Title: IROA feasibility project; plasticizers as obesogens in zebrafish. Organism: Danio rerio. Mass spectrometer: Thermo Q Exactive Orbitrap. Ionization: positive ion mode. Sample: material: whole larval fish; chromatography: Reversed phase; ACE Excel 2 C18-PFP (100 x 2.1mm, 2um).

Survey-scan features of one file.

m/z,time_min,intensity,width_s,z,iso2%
293.076,9.24,4.6e4,2,-,-
339.140,9.24,4.6e4,9,-,-
83.517,9.25,7.1e4,1,-,-
255.943,9.27,4.3e4,87,-,-
90.549,9.29,9.0e4,5,-,-
109.101,9.29,1.8e5,3,1,-
155.106,9.29,1.4e5,3,1,-
127.111,9.29,1.1e5,3,1,-
195.099,9.29,1.1e5,2,1,-
147.062,9.29,6.3e4,3,-,-
257.136,9.29,5.3e4,4,-,-
343.172,9.29,4.0e4,4,-,-
274.164,9.30,1.4e5,3,1,-
173.117,9.30,7.4e4,2,-,-
279.120,9.30,2.5e5,4,1,-
83.517,9.30,8.3e4,6,-,-
393.244,9.30,6.9e4,2,-,-
295.094,9.30,5.5e4,4,-,-
327.141,9.31,4.8e4,7,-,-
267.120,9.31,1.0e5,5,1,-
102.007,9.31,9.1e4,9,-,-
89.507,9.32,1.9e5,8,-,-
73.532,9.32,7.7e4,9,-,-
102.060,9.33,8.8e4,4,-,-
102.062,9.34,1.0e5,4,-,-
90.550,9.34,8.6e4,1,-,-
82.022,9.34,2.0e5,2,-,-
205.059,9.35,8.6e4,2,-,-
77.999,9.35,5.1e4,17,-,-
155.047,9.35,4.7e4,2,-,-
111.537,9.36,1.2e5,191,-,-
139.075,9.36,7.0e4,3,-,-
73.065,9.36,2.3e5,4,1,-
236.185,9.37,2.4e5,3,1,-
156.067,9.37,1.2e5,3,2,-
222.170,9.37,9.6e4,3,1,-
159.065,9.37,5.3e4,2,-,-
241.068,9.37,4.8e4,2,-,-
229.084,9.37,4.2e4,3,-,-
144.559,9.37,1.1e5,3,-,-
201.112,9.37,8.6e4,4,-,-
99.014,9.37,7.5e4,5,-,-
135.554,9.37,7.2e4,3,-,-
90.507,9.37,6.8e4,6,-,-
90.504,9.38,8.1e4,2,-,-
70.514,9.38,4.9e4,12,-,-
256.169,9.38,4.8e4,2,-,-
89.507,9.39,2.0e5,2,-,-
90.549,9.39,8.9e4,2,-,-
83.517,9.39,8.6e4,6,-,-
83.037,9.39,6.8e4,5,-,-
90.503,9.40,9.2e4,10,-,-
186.019,9.40,6.9e4,88,-,-
246.169,9.40,5.0e4,3,-,-
251.124,9.41,1.9e5,2,1,-
195.137,9.41,3.9e4,6,-,-
211.169,9.41,6.3e4,2,-,-
70.514,9.41,4.5e4,4,-,-
251.162,9.41,1.5e5,2,1,-
229.143,9.41,6.7e4,2,-,-
99.014,9.44,7.6e4,13,-,-
73.532,9.44,7.5e4,3,-,-
228.133,9.44,5.3e4,3,-,-
309.167,9.44,4.2e4,9,-,-
90.521,9.44,9.7e4,1,-,-
262.165,9.44,6.3e4,3,-,-
109.022,9.45,1.0e5,34,-,-
127.075,9.45,6.9e4,3,-,-
183.101,9.45,5.5e4,11,-,-
283.094,9.45,4.3e4,3,-,-
267.120,9.45,2.6e5,2,1,-
89.507,9.46,2.1e5,5,-,-
405.243,9.46,6.4e4,2,-,-
249.109,9.46,4.8e4,6,-,-
367.269,9.47,5.9e4,5,1,-
244.154,9.47,4.5e4,6,-,-
90.550,9.47,7.4e4,2,-,-
384.295,9.47,7.3e4,5,1,-
389.251,9.47,6.6e4,5,1,-
83.037,9.47,6.0e4,1,-,-
102.509,9.47,4.0e4,3,-,-
216.159,9.47,1.3e5,2,-,-
198.149,9.47,9.5e4,2,-,-
345.227,9.48,9.1e4,2,1,-
212.604,9.48,4.1e4,4,-,-
239.125,9.49,2.3e5,5,1,-
99.080,9.49,5.1e4,7,-,-
70.514,9.49,4.5e4,10,-,-
155.059,9.49,3.9e4,5,-,-
91.524,9.50,1.3e5,35,-,-
102.061,9.50,9.7e4,6,-,-
90.549,9.50,9.6e4,10,-,-
83.517,9.50,7.4e4,3,-,-
184.115,9.50,8.4e4,4,-,-
276.144,9.50,4.3e4,2,-,-
89.507,9.52,2.1e5,2,-,-
327.217,9.52,6.5e4,3,1,-
82.022,9.52,2.1e5,15,-,-
141.091,9.52,1.2e5,22,-,-
483.256,9.52,4.0e4,2,-,-
82.019,9.53,4.2e4,8,-,-
89.507,9.53,1.8e5,2,-,-
214.122,9.55,5.1e4,3,-,-
427.227,9.55,7.7e4,2,-,-
157.122,9.55,4.2e4,3,-,-
90.505,9.56,9.0e4,11,-,-
83.517,9.57,7.7e4,4,-,-
113.017,9.57,5.2e4,112,-,-
98.984,9.57,1.6e5,90,-,-
90.507,9.57,7.3e4,6,-,-
130.159,9.58,5.5e4,3,-,-
227.128,9.59,7.8e4,3,-,-
184.123,9.59,5.9e4,37,-,-
243.122,9.59,4.1e4,2,-,-
89.507,9.60,2.0e5,6,-,-
463.239,9.60,9.0e4,2,1,-
240.193,9.60,7.2e4,2,-,-
174.185,9.61,1.4e5,2,1,-
471.256,9.61,9.2e4,3,-,-
228.133,9.61,4.5e4,3,-,-
179.106,9.61,6.0e4,3,-,-
305.123,9.62,1.8e5,3,1,-
349.114,9.62,5.8e4,2,-,-
295.151,9.63,1.1e5,3,1,-
169.086,9.63,1.3e5,4,-,-
109.042,9.63,5.9e4,80,-,-
281.135,9.63,4.8e4,5,-,-
341.157,9.63,4.1e4,4,-,-
90.505,9.64,8.4e4,4,-,-
82.022,9.64,2.2e5,5,-,-
102.007,9.64,1.0e5,2,-,-
185.023,9.65,1.7e5,90,-,-
345.226,9.65,6.3e4,2,-,-
135.554,9.65,5.3e4,12,-,-
108.536,9.65,5.0e4,1,-,-
83.037,9.66,6.4e4,31,-,-
70.514,9.66,4.6e4,3,-,-
161.096,9.66,1.4e5,3,1,-
102.061,9.66,1.0e5,14,-,-
90.549,9.66,9.5e4,4,-,-
483.256,9.66,4.1e4,2,-,-
239.127,9.68,4.7e4,3,-,-
246.133,9.68,8.0e4,2,-,-
251.088,9.68,6.9e4,3,-,-
73.532,9.69,7.3e4,3,-,-
99.014,9.69,6.9e4,8,-,-
229.107,9.69,6.8e4,3,-,-
147.062,9.69,1.3e5,16,-,-
109.101,9.69,1.1e5,17,-,-
143.106,9.69,7.2e4,5,-,-
281.100,9.69,4.9e4,2,-,-
151.133,9.69,4.2e4,2,-,-
89.507,9.70,1.8e5,1,-,-
155.106,9.70,1.5e5,20,-,-
295.151,9.70,2.7e5,3,1,-
325.124,9.70,4.6e4,4,-,-
137.096,9.70,4.4e4,18,-,-
97.065,9.70,4.0e4,6,-,-
125.096,9.71,6.5e4,12,-,-
297.167,9.71,6.3e4,4,-,-
89.507,9.72,1.9e5,1,-,-
233.174,9.72,1.7e5,4,1,-
255.156,9.72,1.4e5,4,1,-
123.049,9.72,1.1e5,40,-,-
176.107,9.72,6.1e4,3,-,-
214.122,9.72,5.9e4,4,-,-
134.044,9.72,4.3e4,2,-,-
253.141,9.72,7.5e4,5,-,-
325.161,9.73,1.2e5,3,1,-
337.161,9.73,5.1e4,4,-,-
83.517,9.73,8.1e4,6,-,-
73.532,9.73,7.7e4,5,-,-
155.090,9.73,4.5e4,2,-,-
337.126,9.74,4.6e4,3,-,-
98.014,9.74,9.4e4,140,-,-
89.507,9.76,2.0e5,4,-,-
369.189,9.76,1.0e5,3,1,-
90.549,9.77,9.2e4,9,-,-
83.517,9.77,8.8e4,3,-,-
135.080,9.77,1.3e5,3,1,-
211.097,9.77,1.6e5,2,1,-
149.059,9.77,1.5e5,2,1,-
91.524,9.79,1.2e5,14,-,-
73.532,9.80,6.7e4,1,-,-
77.999,9.80,4.9e4,53,-,-
197.117,9.80,5.5e4,4,-,-
111.522,9.81,7.8e4,73,-,-
73.532,9.81,7.6e4,2,-,-
82.019,9.81,4.8e4,7,-,-
129.091,9.82,1.0e5,3,-,-
295.151,9.82,1.8e5,3,1,-
157.122,9.82,8.0e4,3,1,-
102.060,9.82,7.0e4,2,-,-
215.127,9.83,7.0e4,3,-,-
99.014,9.83,7.2e4,12,-,-
102.007,9.84,9.6e4,5,-,-
82.022,9.84,2.2e5,7,-,-
89.507,9.84,2.0e5,1,-,-
73.532,9.84,7.7e4,1,-,-
173.117,9.85,7.8e4,5,-,-
139.111,9.86,7.7e4,3,-,-
73.532,9.86,7.2e4,1,-,-
185.117,9.86,2.3e5,3,1,-
203.127,9.86,2.2e5,2,1,-
162.067,9.86,1.7e5,2,2,-
150.559,9.86,5.2e4,2,-,-
70.514,9.86,5.0e4,15,-,-
102.007,9.87,9.7e4,3,-,-
83.517,9.87,7.3e4,1,-,-
89.507,9.88,2.0e5,5,-,-
90.503,9.88,8.9e4,5,-,-
102.063,9.88,6.1e4,2,-,-
155.078,9.89,4.0e4,1,-,-
171.138,9.89,9.8e4,2,-,-
153.127,9.89,7.7e4,2,-,-
327.217,9.89,6.9e4,2,1,-
130.522,9.89,5.9e4,89,-,-
112.018,9.89,3.0e5,374,-,-
102.061,9.90,1.0e5,6,-,-
73.532,9.90,8.4e4,2,-,-
209.115,9.90,5.0e4,13,-,-
83.517,9.90,9.1e4,4,-,-
381.187,9.90,7.9e4,7,1,-
123.116,9.90,5.9e4,3,-,-
141.127,9.92,4.6e4,7,-,-
82.022,9.93,2.2e5,7,-,-
442.336,9.93,9.1e4,5,1,-
90.507,9.93,6.7e4,3,-,-
325.161,9.93,6.1e4,3,-,-
447.293,9.93,4.5e4,5,1,-
255.121,9.93,4.5e4,4,-,-
237.109,9.93,4.0e4,3,-,-
325.124,9.94,4.6e4,3,1,-
143.064,9.94,4.1e4,3,-,-
425.311,9.95,3.9e4,5,-,-
223.169,9.96,2.3e5,4,1,-
89.507,9.96,1.7e5,2,-,-
263.161,9.96,1.6e5,3,1,-
73.532,9.96,7.4e4,5,-,-
205.158,9.96,7.0e4,4,1,-
222.146,9.96,5.0e4,8,-,-
349.140,9.96,5.9e4,2,-,-
293.076,9.97,1.6e5,2,1,-
385.183,9.97,3.9e4,2,-,-
152.016,9.97,7.0e4,6,-,-
193.973,9.97,4.4e4,88,-,-
89.507,9.98,1.8e5,2,-,-
99.014,9.98,6.9e4,1,-,-
295.151,9.99,7.1e4,2,-,-
77.038,9.99,4.7e4,1,-,-
100.529,9.99,4.2e4,2,-,-
91.054,10.00,8.4e4,1,-,-
143.555,10.00,5.2e4,4,-,-
131.533,10.00,4.6e4,3,-,-
150.523,10.00,1.8e5,3,-,-
132.512,10.00,1.4e5,2,-,-
346.069,10.00,1.2e5,3,-,-
377.078,10.00,5.6e4,2,-,-
442.170,10.00,4.7e4,1,-,-
489.081,10.00,4.4e4,2,-,-
153.540,10.00,3.9e4,3,-,-
248.052,10.01,2.0e5,2,1,-
201.054,10.01,1.8e5,2,2,-
326.096,10.01,1.6e5,2,1,-
585.238,10.01,1.2e5,2,1,-
159.530,10.01,1.1e5,3,2,-
131.031,10.01,2.2e5,3,-,-
320.088,10.01,1.7e5,2,-,-
141.518,10.01,1.6e5,3,-,-
601.208,10.01,1.6e5,3,1,-
208.060,10.01,1.4e5,2,-,-
401.101,10.01,1.4e5,2,1,-
882.336,10.01,1.3e5,1,1,-
413.639,10.01,1.2e5,2,2,-
91.054,10.01,1.2e5,2,-,-
273.075,10.01,1.1e5,2,-,-
108.536,10.01,1.1e5,3,-,-
77.038,10.01,1.1e5,2,-,-
118.065,10.01,1.0e5,2,-,-
582.234,10.01,8.1e4,1,2,-
140.538,10.01,8.0e4,3,-,-
221.093,10.01,7.8e4,3,-,-
501.155,10.01,7.7e4,2,1,-
366.084,10.01,7.7e4,3,-,-
445.090,10.01,5.6e4,2,-,-
277.027,10.01,5.3e4,3,-,-
84.057,10.01,5.2e4,3,-,-
629.204,10.01,5.1e4,2,-,-
563.261,10.01,5.1e4,2,-,-
164.047,10.01,4.3e4,2,-,-
201.570,10.01,3.9e4,2,-,-
172.057,10.02,2.7e5,2,2,-
107.049,10.02,2.6e5,2,1,-
305.044,10.02,2.2e5,2,-,-
152.561,10.02,2.2e5,2,-,-
357.575,10.02,2.1e5,2,2,-
139.018,10.02,2.0e5,173,-,-
160.550,10.02,1.9e5,2,2,-
194.052,10.02,1.4e5,2,-,-
121.065,10.02,1.2e5,2,-,-
175.536,10.02,1.1e5,2,-,-
385.606,10.02,1.0e5,2,2,-
402.132,10.02,9.8e4,3,1,-
164.069,10.02,9.8e4,3,2,-
441.671,10.02,8.6e4,2,-,-
155.022,10.02,8.2e4,3,-,-
143.031,10.02,8.0e4,3,-,-
120.056,10.02,6.8e4,2,-,-
154.029,10.02,6.7e4,3,-,-
90.506,10.02,5.9e4,2,-,-
152.036,10.02,5.6e4,2,-,-
221.568,10.02,5.6e4,2,-,-
261.055,10.02,5.4e4,3,-,-
137.060,10.02,5.2e4,2,-,-
160.530,10.02,5.2e4,2,-,-
168.535,10.02,5.1e4,2,-,-
242.174,10.02,4.5e4,1,-,-
140.528,10.02,3.9e4,2,-,-
111.541,10.02,3.3e5,3,-,-
151.112,10.02,1.7e5,25,-,-
89.507,10.02,1.7e5,1,-,-
164.028,10.02,8.9e4,2,-,-
200.164,10.02,8.1e4,8,-,-
323.054,10.02,5.5e4,2,-,-
205.097,10.02,4.4e4,2,-,-
361.105,10.02,1.6e5,3,-,-
113.036,10.02,1.0e5,3,-,-
327.192,10.02,9.0e4,3,-,-
165.550,10.02,6.0e4,3,-,-
186.149,10.02,4.4e4,20,-,-
379.117,10.03,4.1e4,4,-,-
169.122,10.03,1.8e5,21,-,-
252.156,10.03,1.0e5,2,1,-
209.115,10.03,7.4e4,4,-,-
369.188,10.03,6.0e4,3,-,-
133.101,10.04,6.5e4,18,-,-
230.175,10.04,2.0e5,2,1,-
212.164,10.04,1.2e5,2,1,-
265.082,10.04,6.5e4,4,-,-
109.101,10.05,4.4e4,4,-,-
155.106,10.05,1.5e5,4,1,-
83.517,10.05,6.7e4,3,-,-
187.133,10.05,5.9e4,2,-,-
99.014,10.05,5.4e4,2,-,-
82.019,10.05,4.1e4,7,-,-
82.022,10.06,2.1e5,10,-,-
162.076,10.06,1.9e5,2,-,-
96.526,10.06,3.9e4,50,-,-
191.104,10.07,2.1e5,12,-,-
89.507,10.07,1.8e5,6,-,-
195.161,10.07,4.1e4,2,-,-
349.257,10.07,3.9e4,2,-,-
263.162,10.07,1.5e5,3,1,-
223.169,10.07,1.4e5,3,1,-
94.546,10.07,1.0e5,84,-,-
216.195,10.07,8.2e4,2,-,-
238.178,10.07,7.6e4,2,-,-
83.037,10.07,5.3e4,5,-,-
342.263,10.07,4.9e4,2,-,-
123.040,10.07,4.5e4,81,-,-
353.221,10.08,5.7e4,3,-,-
70.514,10.08,4.2e4,3,-,-
318.190,10.08,4.1e4,4,-,-
158.190,10.08,4.7e4,3,-,-
237.109,10.09,8.8e4,2,-,-
90.503,10.09,8.3e4,9,-,-
307.091,10.09,7.2e4,2,1,-
83.517,10.10,7.7e4,3,-,-
385.183,10.10,5.4e4,3,1,-
377.185,10.11,1.8e5,3,1,-
90.548,10.12,9.0e4,17,-,-
102.061,10.12,1.0e5,16,-,-
89.507,10.13,1.8e5,2,-,-
295.151,10.13,8.9e4,3,1,-
225.112,10.13,6.4e4,3,1,-
73.532,10.13,7.8e4,14,-,-
162.076,10.14,1.5e5,2,-,-
83.037,10.15,5.0e4,6,-,-
99.014,10.16,6.2e4,8,-,-
323.145,10.16,1.5e5,3,1,-
353.156,10.16,4.8e4,3,-,-
318.189,10.16,4.7e4,2,-,-
339.120,10.16,4.3e4,3,-,-
89.507,10.17,1.6e5,2,-,-
311.146,10.18,2.3e5,2,1,-
83.517,10.18,8.0e4,3,-,-
144.992,10.18,4.6e4,51,-,-
381.188,10.18,5.1e4,4,1,-
191.164,10.19,2.6e5,2,1,-
353.193,10.19,4.9e4,3,-,-
70.514,10.20,4.1e4,52,-,-
97.534,10.20,4.6e4,51,-,-
89.507,10.22,1.8e5,7,-,-
83.517,10.22,8.4e4,4,-,-
194.118,10.23,5.5e4,83,-,-
171.138,10.23,5.4e4,3,-,-
156.042,10.23,1.4e5,51,-,-
82.022,10.24,2.1e5,3,-,-
95.044,10.24,1.2e5,85,-,-
369.189,10.24,6.8e4,4,1,-
